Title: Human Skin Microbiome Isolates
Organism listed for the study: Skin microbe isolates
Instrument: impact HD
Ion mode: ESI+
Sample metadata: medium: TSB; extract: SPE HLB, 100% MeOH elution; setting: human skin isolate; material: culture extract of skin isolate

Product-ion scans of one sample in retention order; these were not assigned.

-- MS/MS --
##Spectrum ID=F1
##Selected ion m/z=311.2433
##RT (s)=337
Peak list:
268.087   52
309.116   85
309.314   999
311.242   102

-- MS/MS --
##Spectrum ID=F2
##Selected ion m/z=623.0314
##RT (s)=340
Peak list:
331.943   134
393.962   264
413.970   161
415.966   140
455.982   199
475.989   230
477.985   411
540.003   999
558.015   332
623.031   936

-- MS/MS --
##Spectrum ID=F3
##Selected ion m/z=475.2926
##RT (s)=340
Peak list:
251.030   934
252.034   135
307.097   999
308.100   169
309.102   23
325.110   36
363.162   798
364.166   176
419.227   57
420.232   20

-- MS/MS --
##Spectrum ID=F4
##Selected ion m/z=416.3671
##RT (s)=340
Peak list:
88.040   42
114.060   84
132.073   736
133.077   44
150.086   47
251.030   76
311.282   999
312.285   214
313.291   38
416.367   236

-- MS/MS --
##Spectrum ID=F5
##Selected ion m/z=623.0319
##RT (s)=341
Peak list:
331.943   99
393.962   192
413.970   132
415.965   123
455.981   202
475.989   227
477.985   336
540.003   937
558.014   311
623.031   999

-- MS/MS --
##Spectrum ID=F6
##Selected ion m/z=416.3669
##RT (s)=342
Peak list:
70.025   55
88.041   83
114.061   196
132.073   760
133.077   78
251.033   225
307.098   61
311.283   999
312.285   195
416.367   174

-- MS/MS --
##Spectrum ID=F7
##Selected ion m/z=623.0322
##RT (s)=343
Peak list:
331.943   106
393.962   202
413.971   144
415.966   134
455.982   196
475.989   212
477.985   348
540.004   950
558.014   307
623.031   999

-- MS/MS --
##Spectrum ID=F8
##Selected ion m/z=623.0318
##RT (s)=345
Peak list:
331.943   114
393.964   199
413.970   129
415.966   130
455.982   172
475.990   207
477.985   368
540.003   937
558.016   296
623.032   999

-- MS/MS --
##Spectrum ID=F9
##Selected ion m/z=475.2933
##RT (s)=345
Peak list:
147.090   24
251.030   999
252.034   180
269.043   22
307.098   959
308.101   188
325.108   38
363.162   755
364.168   154
419.226   70

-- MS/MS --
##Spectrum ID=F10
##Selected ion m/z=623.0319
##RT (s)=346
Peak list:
331.943   113
393.963   224
413.970   139
415.966   117
455.983   187
475.990   208
477.984   387
540.004   947
558.015   306
623.031   999

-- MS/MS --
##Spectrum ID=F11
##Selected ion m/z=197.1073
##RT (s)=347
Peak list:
70.026   358
91.019   73
98.026   417
100.042   86
124.081   318
141.113   73
153.041   166
154.047   999
169.110   197
197.108   337

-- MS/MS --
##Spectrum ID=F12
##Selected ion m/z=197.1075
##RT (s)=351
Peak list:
70.027   526
72.042   194
98.026   537
111.997   81
124.083   465
141.111   103
153.041   200
154.047   999
169.110   353
197.109   279

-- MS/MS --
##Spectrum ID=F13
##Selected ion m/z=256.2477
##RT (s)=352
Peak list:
88.041   112
102.059   105
116.076   77
130.092   27
144.110   26
148.986   26
256.247   999

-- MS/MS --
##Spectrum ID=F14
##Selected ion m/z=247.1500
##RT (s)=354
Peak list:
98.026   150
107.027   102
120.051   371
124.058   999
148.059   233
154.048   366
165.090   52

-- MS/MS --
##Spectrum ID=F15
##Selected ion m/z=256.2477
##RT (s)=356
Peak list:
83.050   45
88.040   120
102.060   87
130.093   70
256.247   999

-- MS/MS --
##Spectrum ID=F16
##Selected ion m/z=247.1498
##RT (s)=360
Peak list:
93.036   66
103.020   68
107.029   100
120.052   170
124.057   999
125.061   75
148.059   185
154.048   242
165.089   105
172.089   72

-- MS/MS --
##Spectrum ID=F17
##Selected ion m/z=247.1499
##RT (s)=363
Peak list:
98.027   45
107.029   52
108.033   40
120.050   327
124.058   999
125.059   52
148.061   252
154.048   216
165.087   76

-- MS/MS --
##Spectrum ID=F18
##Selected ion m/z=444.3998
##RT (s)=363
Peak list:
311.282   999
312.284   236
313.286   21
325.302   61
444.399   126

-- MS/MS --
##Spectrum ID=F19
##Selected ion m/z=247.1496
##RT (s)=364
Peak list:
70.026   64
98.026   233
103.021   80
107.028   130
120.050   278
124.057   999
148.061   396
154.048   164
165.089   107
172.089   73

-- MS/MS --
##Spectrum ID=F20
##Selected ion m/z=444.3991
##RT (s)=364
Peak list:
299.245   22
311.283   999
312.285   211
313.289   32
325.299   133
326.303   27
444.402   47

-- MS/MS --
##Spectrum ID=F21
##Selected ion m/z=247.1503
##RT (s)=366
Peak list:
83.025   72
98.026   125
103.023   49
107.028   70
120.050   265
124.057   999
148.060   309
154.047   300
165.088   59

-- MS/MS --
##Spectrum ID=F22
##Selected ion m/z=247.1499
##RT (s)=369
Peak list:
83.025   38
98.026   54
107.028   58
120.051   204
124.057   999
148.060   266
153.040   32
154.049   180
165.088   70

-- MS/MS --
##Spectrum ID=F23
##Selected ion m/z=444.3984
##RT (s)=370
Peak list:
84.046   63
132.074   93
311.283   999
312.285   202
313.289   77
339.314   82
369.329   73
444.394   104

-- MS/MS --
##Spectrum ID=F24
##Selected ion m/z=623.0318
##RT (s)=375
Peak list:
331.943   121
393.963   225
413.971   152
415.967   127
455.983   198
475.990   231
477.985   394
540.004   999
558.015   329
623.031   982

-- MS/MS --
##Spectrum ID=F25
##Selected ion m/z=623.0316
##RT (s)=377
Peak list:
331.943   101
393.963   188
413.970   117
415.966   119
455.982   175
475.989   200
477.985   366
540.004   941
558.015   313
623.032   999

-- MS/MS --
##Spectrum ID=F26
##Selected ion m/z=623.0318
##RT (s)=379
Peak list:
331.943   136
393.963   268
413.970   152
415.966   132
455.982   205
475.989   228
477.984   401
540.004   994
558.016   354
623.032   999

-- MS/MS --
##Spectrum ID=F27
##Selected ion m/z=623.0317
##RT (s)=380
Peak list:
331.942   141
393.963   222
413.970   151
415.965   135
455.982   209
475.989   243
477.985   385
540.004   999
558.015   323
623.032   951

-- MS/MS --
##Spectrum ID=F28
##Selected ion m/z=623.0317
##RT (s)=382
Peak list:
331.943   133
393.962   248
413.970   163
415.966   131
455.982   212
475.989   232
477.985   405
540.004   999
558.015   336
623.031   945

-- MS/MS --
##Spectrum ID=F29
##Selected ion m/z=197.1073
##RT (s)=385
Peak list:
70.027   284
72.043   251
98.026   418
99.031   78
100.042   81
124.083   325
153.040   128
154.048   999
169.110   210
197.104   203

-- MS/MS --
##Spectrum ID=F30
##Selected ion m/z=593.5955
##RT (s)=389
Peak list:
283.256   31
309.315   160
310.299   999
311.302   205
312.308   76
327.326   262
328.328   57
593.598   49

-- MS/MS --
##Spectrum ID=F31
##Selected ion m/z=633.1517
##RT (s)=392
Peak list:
223.043   55
225.026   60
284.995   50
299.046   69
300.052   69
301.050   59
355.062   59
356.062   140
357.058   147
633.150   999

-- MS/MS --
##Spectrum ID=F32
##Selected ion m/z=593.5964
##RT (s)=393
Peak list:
285.001   46
299.045   33
300.053   32
309.314   196
310.299   999
311.300   312
312.310   65
327.325   190
355.060   53
593.588   71

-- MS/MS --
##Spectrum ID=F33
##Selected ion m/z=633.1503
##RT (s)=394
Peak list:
223.044   107
284.996   58
286.993   61
299.049   84
300.052   75
301.046   86
355.061   115
356.063   55
357.058   214
633.149   999

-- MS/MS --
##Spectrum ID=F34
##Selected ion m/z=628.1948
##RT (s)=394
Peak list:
223.045   549
225.025   331
284.997   375
299.048   512
300.052   147
355.060   999
356.061   399
357.058   207
359.019   276
371.090   156

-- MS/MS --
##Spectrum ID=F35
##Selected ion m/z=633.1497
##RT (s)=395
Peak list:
223.044   135
284.997   102
286.993   110
299.048   127
301.046   105
355.061   94
356.060   94
357.057   172
358.057   111
633.149   999

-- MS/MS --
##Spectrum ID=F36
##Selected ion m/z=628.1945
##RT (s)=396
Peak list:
223.045   580
225.024   274
284.995   454
299.049   481
300.049   150
355.060   999
356.061   303
357.059   256
359.020   248
371.092   180

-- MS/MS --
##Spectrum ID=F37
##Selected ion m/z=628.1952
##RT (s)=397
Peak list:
223.045   603
225.026   270
284.996   673
299.048   749
355.059   999
356.062   316
357.056   355
359.020   345
371.094   192
625.040   212

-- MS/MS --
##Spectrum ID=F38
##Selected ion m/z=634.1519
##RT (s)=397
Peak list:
224.048   133
225.047   96
286.000   101
299.047   131
300.059   100
302.050   144
357.059   151
358.061   182
373.095   86
634.149   999

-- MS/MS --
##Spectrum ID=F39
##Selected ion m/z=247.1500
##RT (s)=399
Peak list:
83.023   46
98.027   39
107.028   89
120.051   205
124.057   999
125.059   82
148.061   392
149.061   30
154.048   169
165.088   137

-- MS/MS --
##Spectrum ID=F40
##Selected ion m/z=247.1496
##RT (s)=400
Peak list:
83.024   44
98.025   45
107.029   77
120.051   143
124.057   999
125.061   55
148.060   281
154.049   81
165.088   105
189.090   39

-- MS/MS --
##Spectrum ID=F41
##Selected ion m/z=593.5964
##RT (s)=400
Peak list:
309.314   126
310.299   999
311.301   236
312.310   27
327.326   194
328.328   69
338.332   24

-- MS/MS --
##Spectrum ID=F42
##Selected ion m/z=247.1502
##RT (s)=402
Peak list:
83.025   21
98.025   31
107.029   85
120.050   100
124.057   999
148.061   199
154.049   73
165.088   59

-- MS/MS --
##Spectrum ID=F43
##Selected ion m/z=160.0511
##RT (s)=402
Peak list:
103.021   44
115.023   160
117.028   120
130.036   999
131.039   126
132.052   163
142.039   103
143.046   306
144.051   55
160.051   280

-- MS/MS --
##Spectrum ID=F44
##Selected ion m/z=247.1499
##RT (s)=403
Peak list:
70.026   36
83.025   43
98.026   45
107.028   68
120.051   125
124.057   999
125.060   38
148.060   261
154.047   102
165.089   84

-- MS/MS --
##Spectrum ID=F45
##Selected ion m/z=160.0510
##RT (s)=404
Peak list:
115.023   180
116.024   78
117.027   152
130.037   999
131.037   96
132.053   237
142.038   43
143.047   260
158.037   53
160.052   265

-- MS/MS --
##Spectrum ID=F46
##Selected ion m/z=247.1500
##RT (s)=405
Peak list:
83.024   31
107.029   71
120.051   114
124.057   999
125.060   49
148.061   269
149.060   26
154.047   61
165.091   58
172.087   26

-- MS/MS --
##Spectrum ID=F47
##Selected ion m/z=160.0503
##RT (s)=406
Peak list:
115.023   291
117.027   175
130.037   999
131.043   81
132.052   274
133.056   84
143.045   240
144.050   76
158.032   60
160.051   188

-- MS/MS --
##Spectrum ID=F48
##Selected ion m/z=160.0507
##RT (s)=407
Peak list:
115.024   199
117.025   173
118.036   68
130.036   999
131.041   163
132.051   187
133.054   49
143.047   238
144.051   59
160.050   183

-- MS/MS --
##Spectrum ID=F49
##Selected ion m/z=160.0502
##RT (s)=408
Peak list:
115.023   199
117.026   195
130.036   999
131.043   138
132.053   321
133.025   48
142.036   50
143.048   313
144.030   52
160.049   236

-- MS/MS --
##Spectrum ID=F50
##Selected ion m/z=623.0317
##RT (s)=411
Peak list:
331.942   140
393.963   228
413.970   154
415.966   134
455.982   187
475.990   241
477.985   377
540.004   999
558.015   327
623.032   960

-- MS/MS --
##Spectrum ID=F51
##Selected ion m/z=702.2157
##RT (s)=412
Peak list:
223.045   340
225.024   202
284.995   259
299.048   373
355.061   999
356.060   335
357.058   160
359.017   380
371.091   162
429.081   147

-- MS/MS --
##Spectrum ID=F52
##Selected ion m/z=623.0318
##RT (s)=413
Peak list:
331.943   138
393.963   242
413.970   151
415.967   136
455.982   209
475.990   244
477.986   413
540.004   999
558.016   342
623.031   937

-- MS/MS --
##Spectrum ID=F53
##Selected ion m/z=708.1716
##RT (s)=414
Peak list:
223.044   54
301.046   71
355.061   59
356.060   76
357.057   130
358.056   78
360.025   46
361.016   85
362.020   45
708.170   999

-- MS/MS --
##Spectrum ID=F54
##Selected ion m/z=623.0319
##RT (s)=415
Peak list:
331.943   132
393.963   251
413.969   145
415.966   135
455.982   221
475.989   243
477.985   367
540.004   999
558.015   329
623.032   933

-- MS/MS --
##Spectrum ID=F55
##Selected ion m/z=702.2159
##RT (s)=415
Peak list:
223.045   392
225.026   185
284.996   340
299.049   485
355.060   999
356.062   355
357.057   218
359.020   485
371.092   216
429.082   237

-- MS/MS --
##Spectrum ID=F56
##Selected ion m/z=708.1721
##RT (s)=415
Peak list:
224.046   59
225.041   58
301.050   61
355.061   67
356.061   76
357.061   107
358.060   106
360.021   71
361.018   89
708.172   999

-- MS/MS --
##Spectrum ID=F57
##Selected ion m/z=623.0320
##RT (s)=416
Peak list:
331.943   136
393.963   219
413.970   142
415.966   132
455.984   196
475.989   216
477.985   385
540.004   960
558.016   337
623.032   999

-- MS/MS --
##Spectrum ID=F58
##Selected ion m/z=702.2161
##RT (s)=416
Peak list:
223.045   448
225.024   182
284.995   264
299.048   426
355.062   999
356.061   297
357.059   197
359.020   438
371.091   214
429.081   205

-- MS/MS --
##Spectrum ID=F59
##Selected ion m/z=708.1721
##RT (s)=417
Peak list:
223.048   81
226.028   66
299.051   74
355.061   92
356.059   114
357.059   198
358.064   99
360.017   77
361.020   118
708.171   999

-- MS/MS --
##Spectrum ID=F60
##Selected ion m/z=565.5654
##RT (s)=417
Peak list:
281.281   179
282.265   999
283.270   249
299.291   289
309.315   216
310.298   974
311.301   300
312.312   91
327.326   189
328.329   85
